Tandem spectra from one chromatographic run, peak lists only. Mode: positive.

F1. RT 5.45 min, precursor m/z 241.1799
- top (70-100%): 159.068
- high (30-70%): 172.076
- mid (10-30%): 92.063	130.067	148.968	160.074	177.040
- low (0-10%): 92.049	93.116	98.978	103.059	120.051	146.971	160.038	170.852	184.072	185.087	214.133

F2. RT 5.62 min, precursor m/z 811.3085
- top (70-100%): 425.135
- high (30-70%): 426.136
- mid (10-30%): 409.168	427.141
- low (0-10%): 151.010	177.105	216.811	227.863	239.040	274.128	296.064	398.305	428.144	429.138	430.981	473.336	618.632	663.024

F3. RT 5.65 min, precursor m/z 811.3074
- top (70-100%): 425.137
- mid (10-30%): 409.159	426.141
- low (0-10%): 147.067	269.138	281.130	314.269	318.306	319.013	387.025	387.185	416.281	427.150	428.208	428.262	534.978	563.128	756.991

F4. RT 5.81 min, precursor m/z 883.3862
- top (70-100%): 453.189
- high (30-70%): 454.191
- mid (10-30%): 263.162
- low (0-10%): 47.959	131.008	206.905	237.049	244.119	335.226	336.235	451.343	453.125	455.210	457.007	642.134	669.099	690.906	769.005

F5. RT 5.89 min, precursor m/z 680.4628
- top (70-100%): 680.464
- mid (10-30%): 151.010	168.968	203.094	287.161	335.219	354.090	357.201	364.986	381.188	437.190	452.991	469.133	478.888	510.043	587.047	605.037	678.676

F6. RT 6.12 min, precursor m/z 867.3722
- top (70-100%): 453.165
- high (30-70%): 454.170
- mid (10-30%): 437.193	455.167
- low (0-10%): 119.084	197.074	233.160	251.104	261.054	279.123	357.198	401.247	438.188	439.504	456.183	457.192	520.199	684.057

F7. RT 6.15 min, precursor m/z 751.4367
- top (70-100%): 437.193
- high (30-70%): 438.197
- mid (10-30%): 337.234
- low (0-10%): 80.947	86.101	120.865	149.130	151.005	204.874	249.123	273.177	335.223	364.128	373.954	439.206	455.211	621.016	674.984

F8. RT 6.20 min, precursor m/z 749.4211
- top (70-100%): 437.195
- high (30-70%): 438.194
- mid (10-30%): 91.047	101.069	120.090	131.072	167.077	184.081	281.123	327.030	335.220	337.236	413.330	438.280	566.180	587.337	683.887	694.967

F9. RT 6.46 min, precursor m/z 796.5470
- top (70-100%): 796.539
- mid (10-30%): 195.001	337.191	354.131	371.169	483.340	508.321	510.340	529.183	531.944	543.486	583.168	593.365	607.525	660.949	664.844	729.050	731.010

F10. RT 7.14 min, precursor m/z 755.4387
- top (70-100%): 184.074
- mid (10-30%): 153.136
- low (0-10%): 157.010	227.171	242.151	318.857	339.253	343.228	368.142	415.049	434.008	441.105	473.380	480.046	629.972	641.364	671.394	737.209

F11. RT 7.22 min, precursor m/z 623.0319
- top (70-100%): 540.007	623.033
- high (30-70%): 455.989	475.993	477.990	558.015
- mid (10-30%): 227.991	290.929	291.939	309.944	311.942	331.954	351.962	352.960	393.974	413.975	476.999	478.996

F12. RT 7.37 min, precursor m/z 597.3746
- top (70-100%): 319.224
- high (30-70%): 301.141	320.227	595.382
- mid (10-30%): 184.070	205.091	293.127	319.270	591.652
- low (0-10%): 155.122	183.102	199.095	246.102	255.146	331.206	406.200	418.202	527.337

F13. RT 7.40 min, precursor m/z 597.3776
- top (70-100%): 319.222
- high (30-70%): 595.384
- mid (10-30%): 93.068	140.963	171.099	184.077	185.087	256.016	259.114	301.138	315.045	318.207	333.082	401.956	414.171	449.124	493.333	503.229

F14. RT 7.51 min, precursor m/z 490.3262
- top (70-100%): 447.285
- high (30-70%): 367.320
- mid (10-30%): 120.970	169.095	171.104	188.150	211.057	225.106	303.080	305.303	335.190	344.970	387.385	394.305	429.272	430.285	448.289	449.286

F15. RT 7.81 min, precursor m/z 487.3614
- top (70-100%): 487.360
- mid (10-30%): 106.057	195.010	343.221
- low (0-10%): 82.943	99.989	112.111	149.007	161.056	176.994	190.100	195.137	199.103	292.179	298.269	301.142	436.156	482.869

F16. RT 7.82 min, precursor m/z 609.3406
- top (70-100%): 609.340
- mid (10-30%): 104.108	124.121	155.822	184.081	238.942	244.033	291.137	307.077	445.333	517.234
- low (0-10%): 192.067	209.073	307.223	321.236	339.301	344.240	592.349

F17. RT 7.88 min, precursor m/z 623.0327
- top (70-100%): 540.006	623.035
- high (30-70%): 321.242	322.271	477.987	558.016
- mid (10-30%): 300.291	323.274	323.308	331.956	351.955	373.965	393.969	413.970	415.970	455.986	475.992	541.011

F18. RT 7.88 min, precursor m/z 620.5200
- top (70-100%): 321.240	540.007
- high (30-70%): 322.272	323.272
- mid (10-30%): 287.939	289.940	290.925	324.264	331.949	351.955	413.976	455.992	475.992	477.989	478.979	540.695	541.005	558.015

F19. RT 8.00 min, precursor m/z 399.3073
- top (70-100%): 399.307
- mid (10-30%): 111.086	154.954	161.131	169.110	198.156	207.074	207.111	284.298
- low (0-10%): 95.081	124.114	169.038	182.148	184.078	202.104	240.120	264.269	265.271

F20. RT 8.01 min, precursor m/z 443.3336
- top (70-100%): 443.333
- mid (10-30%): 93.120	124.083	149.021	188.063	231.179	278.904	304.136	381.045	424.334
- low (0-10%): 137.102	180.078	200.072	281.220	321.221	368.344	384.347	441.339

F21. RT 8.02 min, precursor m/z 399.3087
- top (70-100%): 399.307
- mid (10-30%): 102.091	150.093	184.069	248.236
- low (0-10%): 95.050	101.105	117.066	169.100	177.002	179.106	179.177	231.007	235.165	247.976	264.270	296.301	341.210

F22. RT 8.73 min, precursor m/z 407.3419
- top (70-100%): 407.344
- mid (10-30%): 86.099	99.043	107.050	122.112	181.152	182.082	184.077	184.166	195.091	196.093	255.146	264.265	264.289	265.276	277.221	325.210	405.404

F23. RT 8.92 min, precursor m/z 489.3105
- top (70-100%): 489.311
- mid (10-30%): 120.079	140.112	143.071	192.070	201.054	216.127	222.827	244.129	253.115	300.112	308.982	330.180	335.289	360.961	414.095	424.388	431.349

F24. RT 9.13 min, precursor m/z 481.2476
- top (70-100%): 481.247
- mid (10-30%): 85.029	144.105	155.006	194.164	223.094	227.201	247.235	282.298	313.171	326.286	425.183	426.187
- low (0-10%): 221.162	275.075	286.953	382.389	419.411

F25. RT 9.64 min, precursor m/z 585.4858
- top (70-100%): 585.484
- mid (10-30%): 84.084	95.083	132.059	133.066	141.067	143.998	182.083	200.829	237.117	269.200	279.237	282.281	340.151	395.170	441.168	510.322	583.252

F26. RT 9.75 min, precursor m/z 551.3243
- top (70-100%): 551.326
- mid (10-30%): 264.267
- low (0-10%): 95.085	139.072	183.105	189.965	252.271	253.134	265.081	278.280	278.304	279.296	293.158	298.337	339.132	511.306	532.538	549.312

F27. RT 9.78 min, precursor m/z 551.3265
- top (70-100%): 551.322
- high (30-70%): 264.267
- mid (10-30%): 128.074	231.969	236.249	250.251	252.263	267.153	278.281	283.277	481.407	548.448
- low (0-10%): 194.200	251.249	260.232	268.301	297.171	489.413

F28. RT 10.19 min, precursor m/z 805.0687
- top (70-100%): 117.093	184.073
- high (30-70%): 175.134	186.125	233.174	283.996	291.215
- mid (10-30%): 105.887	157.106	176.139	185.075	215.148	234.177	244.164	292.221	302.209	482.374	520.653

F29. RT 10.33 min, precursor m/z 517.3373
- top (70-100%): 307.108	363.168
- high (30-70%): 251.046	515.354
- mid (10-30%): 95.050	179.026	182.057	252.052	284.265	291.076	308.114	309.096	311.124	364.176	366.782	419.228	451.314	515.415

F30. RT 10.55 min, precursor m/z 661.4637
- top (70-100%): 661.467
- high (30-70%): 489.355
- mid (10-30%): 264.271	282.277	377.283	406.230	407.250	437.362	439.197	467.370	490.357	495.266	545.053	551.317	589.497	618.490	659.327	659.483

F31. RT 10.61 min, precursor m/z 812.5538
- top (70-100%): 229.142
- high (30-70%): 87.044	184.073	200.121	203.128	233.175	261.168	319.206
- mid (10-30%): 145.106	176.136	605.600	634.593	796.663	797.663	809.609	809.654	810.598	812.559

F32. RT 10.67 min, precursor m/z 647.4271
- top (70-100%): 264.268
- high (30-70%): 265.267	647.425
- mid (10-30%): 87.048	89.062	121.108	128.112	250.256	262.256	266.267	282.280	433.292	508.657	535.292	538.304	572.217	630.614	630.645

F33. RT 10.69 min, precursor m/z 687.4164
- top (70-100%): 687.413
- mid (10-30%): 87.046	152.085	198.058	203.137	280.304	289.176	341.296	399.267	419.366	497.268	500.971	549.480	556.502	658.463	685.424
- low (0-10%): 137.058	219.119

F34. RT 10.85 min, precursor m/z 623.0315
- top (70-100%): 540.001
- high (30-70%): 264.268	623.033
- mid (10-30%): 106.068	241.005	252.265	265.268	308.947	332.982	351.954	393.969	455.988	477.986	558.015	568.974	619.367	620.367	620.603

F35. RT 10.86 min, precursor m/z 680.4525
- top (70-100%): 605.375	661.439
- high (30-70%): 549.311	551.323	606.380	677.410
- mid (10-30%): 109.125	147.123	292.300	297.277	344.207	381.137	493.257	495.270	550.317	607.382	624.395	678.406

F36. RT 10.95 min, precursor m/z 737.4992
- top (70-100%): 184.073
- mid (10-30%): 164.012	186.074	575.503	577.519	597.480	599.509	623.395	679.440	734.568	735.451
- low (0-10%): 185.076	249.142	384.210	558.482	567.309	601.505	723.018

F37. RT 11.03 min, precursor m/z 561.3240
- top (70-100%): 559.379	559.517	561.330
- high (30-70%): 282.279	310.310
- mid (10-30%): 88.048	200.069	236.236	264.266	277.201	281.294	288.207	299.299	327.341	508.451	515.317	530.565	559.658

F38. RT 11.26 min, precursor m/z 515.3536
- top (70-100%): 515.358
- high (30-70%): 283.264	469.321
- mid (10-30%): 87.042	97.100	118.966	131.072	142.124	147.120	256.258	311.169	427.813	435.171	470.344	486.474	513.438	513.505	513.564

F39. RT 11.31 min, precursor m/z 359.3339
- top (70-100%): 359.329
- mid (10-30%): 107.047
- low (0-10%): 91.052	103.055	105.071	106.088	108.081	121.063	123.096	135.080	136.101	158.108	184.204	234.209	252.078	296.298	344.332	357.198

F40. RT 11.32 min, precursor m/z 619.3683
- top (70-100%): 540.010	619.365
- high (30-70%): 264.267	331.968	455.985	477.984	558.011	573.354
- mid (10-30%): 262.253	280.265	313.291	352.942	470.103	475.998	497.985	593.588	616.576	617.500

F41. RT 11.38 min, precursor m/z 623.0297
- top (70-100%): 477.977	540.001	623.030
- high (30-70%): 141.123	262.252	264.261	265.274	311.937	331.954	371.980	415.972	475.984	558.015	619.371	619.406	619.597	620.377	621.374

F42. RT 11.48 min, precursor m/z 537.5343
- top (70-100%): 282.280
- high (30-70%): 264.266
- mid (10-30%): 147.065	184.982	221.080	256.260	265.265	273.139	281.055	281.333	283.279	299.058	299.303	301.066	369.008	471.881	489.268	535.568

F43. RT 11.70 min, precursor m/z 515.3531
- top (70-100%): 515.352
- mid (10-30%): 165.115	216.920	218.915	243.136	256.267	265.142	318.803	354.801	379.797	408.776	420.661	426.791	462.270	469.314	473.324	491.596	497.395

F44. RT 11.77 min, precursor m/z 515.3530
- top (70-100%): 515.351
- mid (10-30%): 80.953	90.976	176.064	256.263	284.264	284.814	319.791	339.209	363.780	410.288	426.782	427.259	469.341	506.972	511.844	512.308	512.504

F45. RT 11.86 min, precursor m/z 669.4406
- top (70-100%): 669.442
- mid (10-30%): 87.048	266.270	282.275	341.311	617.898	623.227	667.596
- low (0-10%): 191.107	244.201	311.296	339.279	340.327	485.363	587.443	631.642	649.167	666.512

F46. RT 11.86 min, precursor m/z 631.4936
- top (70-100%): 631.490
- high (30-70%): 319.225
- mid (10-30%): 87.044	93.072	97.098	131.086	171.102	179.141	323.163	375.245	463.229	474.323	475.331	530.370	587.425	587.457	629.465	629.554

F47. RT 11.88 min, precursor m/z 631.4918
- top (70-100%): 631.491
- mid (10-30%): 66.938	97.081	139.039	162.087	163.797	176.068	263.182	295.273	319.220	319.270	375.259	418.256	442.297	576.485	612.613	628.586	629.486

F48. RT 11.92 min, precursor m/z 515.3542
- top (70-100%): 515.352
- mid (10-30%): 97.104	175.069	256.260	281.123	283.270	288.787	343.816	512.513	513.417
- low (0-10%): 291.954	315.098	381.818	395.376	453.305	466.464	469.322	512.313

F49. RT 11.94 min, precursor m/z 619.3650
- top (70-100%): 619.361
- high (30-70%): 436.022	455.989	496.017	540.013	558.019
- mid (10-30%): 234.221	274.935	276.856	333.946	371.984	459.982	497.554	541.929	558.082	573.353	602.031	617.585

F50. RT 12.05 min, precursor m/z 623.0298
- top (70-100%): 540.009	558.017	623.028
- high (30-70%): 169.005	172.974	202.093	227.126	262.257	291.944	311.953	415.977	477.987	503.702	540.998	550.446	620.353	620.388	621.372

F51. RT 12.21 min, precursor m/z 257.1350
- top (70-100%): 147.066	175.063
- high (30-70%): 188.070
- mid (10-30%): 105.031	112.874	118.064	119.075	129.057	132.066	146.060	158.068	172.099	176.070	183.102	186.055	187.056	202.085	204.170

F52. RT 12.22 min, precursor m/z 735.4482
- top (70-100%): 184.073
- high (30-70%): 735.448
- mid (10-30%): 99.120	101.061	140.977	158.125	164.009	165.112	192.928	327.227	370.189	388.434	593.554	609.383	619.526	619.630	623.424	695.454

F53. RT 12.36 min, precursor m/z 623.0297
- top (70-100%): 540.004	623.036
- high (30-70%): 95.085	146.025	289.923	311.313	331.959	333.961	413.973	415.975	475.991	477.989	558.008	574.397	579.013	605.987	619.359	621.372

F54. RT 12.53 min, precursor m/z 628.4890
- top (70-100%): 560.503	561.504
- mid (10-30%): 562.498
- low (0-10%): 158.964	217.084	227.072	242.043	255.162	303.222	345.299	523.287	555.185	560.584	561.408	561.576	573.364	625.366	626.642

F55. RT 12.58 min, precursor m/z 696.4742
- top (70-100%): 560.504
- high (30-70%): 561.499
- mid (10-30%): 163.148	190.977	260.903	364.368	393.315	559.102	561.600	563.510	581.507	693.521	694.624
- low (0-10%): 120.967	311.292	539.641	681.616	692.029

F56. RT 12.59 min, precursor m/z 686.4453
- top (70-100%): 560.498
- high (30-70%): 561.503
- mid (10-30%): 95.085	257.137	352.901	378.368	552.106	562.251	562.505	565.881	667.655	683.548
- low (0-10%): 177.120	261.159	395.205	417.235	560.574	683.396

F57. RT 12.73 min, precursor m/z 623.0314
- top (70-100%): 623.030
- high (30-70%): 537.386	540.012	620.360
- mid (10-30%): 87.046	216.051	227.177	249.026	263.046	283.277	289.947	311.303	365.401	413.973	477.995	611.667	619.374	620.623

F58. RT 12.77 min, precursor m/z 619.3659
- top (70-100%): 619.366
- high (30-70%): 303.088	475.984	573.354
- mid (10-30%): 270.985	287.947	289.959	329.107	333.127	335.227	359.287	403.149	413.978	455.980	477.987	534.428	558.008	574.368

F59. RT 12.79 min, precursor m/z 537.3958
- top (70-100%): 537.395
- high (30-70%): 264.268
- mid (10-30%): 282.279
- low (0-10%): 79.052	96.079	107.087	221.219	228.245	252.268	253.268	265.273	266.278	282.318	283.282	369.207	502.496	520.505	535.487

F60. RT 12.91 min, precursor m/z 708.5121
- top (70-100%): 551.328	607.389	663.452
- high (30-70%): 495.266	552.328	608.391
- mid (10-30%): 495.327	496.272	609.388	664.455	664.533	665.461
- low (0-10%): 104.934	172.977	439.202	513.403	611.525	705.435

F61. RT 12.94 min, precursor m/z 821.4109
- top (70-100%): 685.439
- high (30-70%): 686.438
- mid (10-30%): 124.086	145.092	156.139	157.137	162.089	623.410	687.434
- low (0-10%): 156.085	163.095	485.038	521.334	649.506	685.510	686.536	692.957	818.711

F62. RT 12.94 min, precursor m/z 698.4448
- top (70-100%): 203.123	208.120	215.141	664.461
- high (30-70%): 87.050	122.105	145.087	201.122	204.130	233.173	274.174	323.023	537.400	551.318	603.544	608.385	663.444	695.635

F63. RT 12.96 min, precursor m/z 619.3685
- top (70-100%): 619.363
- high (30-70%): 616.595
- mid (10-30%): 216.918	251.259	254.192	282.280	288.930	413.980	458.357	475.996	478.997	539.431	540.007	541.002	561.057	573.362	575.371	617.400

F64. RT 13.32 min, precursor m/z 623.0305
- top (70-100%): 540.006	623.031
- high (30-70%): 477.985	558.018
- mid (10-30%): 171.034	271.959	289.948	290.926	314.967	331.953	372.951	391.969	393.971	455.984	475.990	478.992	541.001	559.008

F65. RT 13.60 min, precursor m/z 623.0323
- top (70-100%): 540.004	623.031
- high (30-70%): 477.991
- mid (10-30%): 351.962	353.953	393.969	455.989	475.990	541.013	558.015
- low (0-10%): 125.993	290.922	331.953	333.952	413.974	415.974	457.986	602.035

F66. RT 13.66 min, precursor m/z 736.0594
- top (70-100%): 644.014
- mid (10-30%): 115.039	252.135	440.909	521.510	528.332	579.314	608.882	645.008
- low (0-10%): 416.184	471.794	508.446	549.168	584.724	584.863	592.551	645.997	657.988

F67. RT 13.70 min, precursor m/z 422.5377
- top (70-100%): 130.999
- high (30-70%): 98.978	121.055	133.091	149.013	184.990	192.916	225.983	254.984	263.917	275.954	292.923	303.949	336.943	339.205	341.420	371.904	376.931

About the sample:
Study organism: Homo sapiens
Instrument: maXis
Preparation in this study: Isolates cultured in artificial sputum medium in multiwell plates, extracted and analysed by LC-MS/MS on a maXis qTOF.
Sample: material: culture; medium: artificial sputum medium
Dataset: CF Strains ASM Media
Keywords: Cystic Fibrosis, isolates, pathogen
Repository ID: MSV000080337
